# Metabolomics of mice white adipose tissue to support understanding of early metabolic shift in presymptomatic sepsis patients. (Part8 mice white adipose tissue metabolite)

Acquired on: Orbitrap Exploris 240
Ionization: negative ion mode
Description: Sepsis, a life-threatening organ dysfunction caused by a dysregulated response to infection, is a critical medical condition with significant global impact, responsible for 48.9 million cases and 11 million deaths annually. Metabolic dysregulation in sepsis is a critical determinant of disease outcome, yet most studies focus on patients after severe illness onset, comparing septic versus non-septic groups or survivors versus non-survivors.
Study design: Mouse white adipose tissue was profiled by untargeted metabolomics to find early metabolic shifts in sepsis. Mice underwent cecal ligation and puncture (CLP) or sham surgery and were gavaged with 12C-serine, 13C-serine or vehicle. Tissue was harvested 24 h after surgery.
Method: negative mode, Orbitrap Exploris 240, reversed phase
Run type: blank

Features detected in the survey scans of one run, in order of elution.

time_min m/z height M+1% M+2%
5.61 465.787 9.0e4 - -
5.61 189.870 8.1e4 - -
5.61 98.907 5.0e4 - -
5.61 169.907 4.2e4 - -
5.61 259.816 3.5e4 - -
5.61 220.909 2.7e4 - -
5.61 492.795 2.4e4 - -
5.63 213.873 1.0e5 - -
5.63 656.715 1.0e5 - -
5.63 455.787 3.4e4 - -
5.63 509.797 2.7e4 - -
5.63 646.687 2.4e4 - -
5.65 197.808 1.1e5 - -
5.65 195.811 9.4e4 - -
5.65 119.908 7.9e4 - -
5.65 153.913 7.7e4 - -
5.65 143.884 5.9e4 - -
5.65 498.785 5.6e4 - -
5.65 285.853 5.0e4 - -
5.65 136.902 4.9e4 - -
5.65 496.790 4.2e4 - -
5.65 163.897 3.8e4 - -
5.65 145.881 3.4e4 - -
5.66 165.844 8.3e4 - -
5.66 203.844 4.2e4 - -
5.66 275.918 3.6e4 - -
5.66 210.879 3.6e4 - -
5.66 657.717 3.4e4 - -
5.66 179.842 3.0e4 - -
5.66 88.933 2.8e4 - -
5.66 654.720 2.7e4 - -
5.66 247.885 2.6e4 - -
5.68 267.848 5.3e4 - -
5.69 255.822 8.2e4 - -
5.70 231.871 1.2e5 - -
5.70 246.965 3.7e4 - -
5.70 217.851 2.6e4 - -
5.71 257.913 7.7e4 - -
5.71 394.818 2.4e4 - -
5.73 223.902 1.2e5 - -
